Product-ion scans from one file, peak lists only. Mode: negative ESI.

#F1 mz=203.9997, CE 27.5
• 61.9883/999
• 59.0138/57
• 60.0171/26

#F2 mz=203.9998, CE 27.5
• 61.9883/999
• 59.0138/41
• 60.0171/14

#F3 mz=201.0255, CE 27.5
• 59.0138/999
• 201.0255/105
• 157.0356/63
• 159.0148/13

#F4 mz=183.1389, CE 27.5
• 183.1389/999
• 183.0298/12

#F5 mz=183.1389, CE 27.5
• 183.1389/999
• 69.4875/16
• 168.0055/5

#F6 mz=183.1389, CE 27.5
• 183.1389/999
• 124.0169/7
• 139.0035/7
• 140.0113/7
• 168.0066/7
• 111.0086/6

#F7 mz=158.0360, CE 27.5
• 158.0359/999
• 97.0659/7
• 115.0767/5

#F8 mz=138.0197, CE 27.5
• 138.0197/999
• 108.0217/814
• 109.0251/40
• 94.0379/20
• 111.0087/18

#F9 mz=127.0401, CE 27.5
• 127.0402/999
• 81.0346/313
• 55.9889/27

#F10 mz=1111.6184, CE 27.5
• 433.1139/999
• 178.9986/452
• 152.0115/388
• 269.0454/340
• 151.0037/168
• 259.0610/141
• 287.0561/83
• 434.1172/71
• 124.0167/57
• 125.0245/56
• 107.0139/50
• 271.0611/37
• 286.0482/33
• 83.0138/23
• 270.0489/19
• 123.0090/16
• 135.0454/15
• 225.0552/15

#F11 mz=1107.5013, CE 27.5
• 643.2755/999
• 463.2182/413
• 183.1389/312
• 165.0193/200
• 137.0244/126
• 644.2789/94
• 205.0505/67
• 109.0295/45
• 122.0375/41
• 419.2231/36
• 101.0244/34
• 203.0711/33
• 164.0115/32
• 123.0452/29
• 89.0244/25
• 227.1286/25
• 165.1286/24
• 179.0350/24

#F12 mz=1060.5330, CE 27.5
• 293.2139/999
• 758.4908/823
• 269.7000/698
• 720.0562/692
• 171.1038/653
• 572.3612/605
• 617.2771/576
• 161.0441/533

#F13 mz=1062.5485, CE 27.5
• 377.3329/999
• 166.1604/883
• 78.9190/857
• 608.0857/838
• 367.6682/717

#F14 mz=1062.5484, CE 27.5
• 293.2102/999
• 125.0245/672
• 96.9598/503
• 309.2067/488
• 863.9583/447
• 443.2882/394
• 275.2021/386
• 724.4750/362
• 290.9951/353
• 333.0229/351
• 359.1890/348
• 171.1020/347
• 397.1400/341
• 717.1444/336
• 209.0436/325
• 209.1181/320
• 116.9288/317
• 485.0589/315

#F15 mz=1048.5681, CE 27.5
• 311.1687/999
• 312.1721/426
• 884.4466/367
• 183.0116/303
• 902.4560/243
• 397.1368/110
• 903.4636/109
• 203.7780/100
• 347.8010/95
• 702.8597/91
• 204.0347/89
• 151.1663/75

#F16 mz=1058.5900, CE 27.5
• 88.9881/999
• 92.9279/453
• 884.7139/353
• 207.2266/333
• 79.9317/245

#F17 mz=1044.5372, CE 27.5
• 327.2179/999
• 309.2055/914
• 397.1358/840
• 89.0246/731
• 319.2285/705
• 223.1348/692
• 293.2104/660
• 415.1463/645
• 121.0298/608
• 146.0457/602
• 128.0352/598
• 137.0244/569
• 695.5930/558
• 269.7826/474
• 363.0326/469
• 123.0232/457
• 78.9587/434

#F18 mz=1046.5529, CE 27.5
• 293.2113/999
• 309.2072/931
• 121.0296/884
• 229.7569/742
• 366.1409/611
• 295.2226/596
• 287.9523/583
• 242.2870/566
• 109.8515/564
• 236.1034/525

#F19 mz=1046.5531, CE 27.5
• 293.2122/999
• 658.7619/828
• 339.0524/795
• 919.6250/738
• 357.3553/735
• 144.8528/673
• 90.9003/646
• 99.8599/558

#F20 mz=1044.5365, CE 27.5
• 293.2115/999
• 397.1339/521
• 295.2258/519
• 294.2152/478
• 121.0295/342
• 570.5490/330
• 296.2235/312
• 96.9604/308
• 309.2066/304
• 291.1959/299
• 85.0294/289
• 416.3909/268
• 90.0588/267
• 111.0810/245

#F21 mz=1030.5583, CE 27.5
• 674.2270/999
• 577.8557/943
• 405.4710/896
• 397.1355/894
• 281.7674/887
• 476.3769/868
• 88.0145/798

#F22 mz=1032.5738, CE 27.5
• 121.0300/999
• 289.0718/950
• 229.7861/761
• 886.4629/689
• 183.9807/564
• 561.8310/528
• 628.3354/499
• 137.0246/480
• 598.5631/464

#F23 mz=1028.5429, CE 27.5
• 116.9287/999
• 397.1366/576
• 117.9286/384
• 278.2213/338
• 277.2161/270
• 289.1812/258
• 518.5716/249
• 309.1989/234
• 399.1385/225
• 99.9260/223
• 311.3691/210
• 223.7404/208

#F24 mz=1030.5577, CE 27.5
• 277.2158/999
• 310.2107/998
• 309.2087/830
• 292.1996/652
• 397.1372/619
• 116.9286/613
• 197.1191/525
• 311.2132/524
• 868.4475/513
• 101.0245/500
• 144.9249/475
• 346.1822/414

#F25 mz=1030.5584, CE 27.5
• 294.2153/999
• 293.2115/841
• 631.3009/428
• 384.4055/362
• 338.0473/335

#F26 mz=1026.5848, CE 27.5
• 309.2068/999
• 397.1358/813
• 415.1470/707
• 293.1812/693
• 636.4039/523
• 508.9804/491
• 506.7470/448
• 359.9164/441
• 99.9558/410
• 165.2090/409
• 751.7552/400
• 214.8753/390
• 141.8473/346

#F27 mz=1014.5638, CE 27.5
• 294.2136/999
• 117.1268/792
• 655.2155/787
• 356.4281/783
• 606.4011/779
• 107.1339/749
• 308.2090/730
• 88.9651/693

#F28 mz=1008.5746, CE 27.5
• 287.7907/999
• 614.6385/966
• 409.8138/919
• 273.8622/863
• 250.8432/844
• 152.1810/839

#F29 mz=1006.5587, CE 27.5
• 408.6588/999
• 297.9859/988
• 713.7137/939
• 237.1371/917
• 287.8539/857

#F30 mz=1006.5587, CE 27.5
• 856.2025/999
• 441.5042/760
• 297.9102/733
• 168.9911/727

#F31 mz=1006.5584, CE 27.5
• 444.3960/999
• 679.2305/984
• 798.7701/917
• 307.6957/852
• 568.6622/833
• 381.2852/832
• 372.8994/779
• 171.8841/765

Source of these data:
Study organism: Saraca dives
Instrument: Q Exactive
Dataset: Reference metabolome of Saraca dives, several tissues, redundant spectra removed
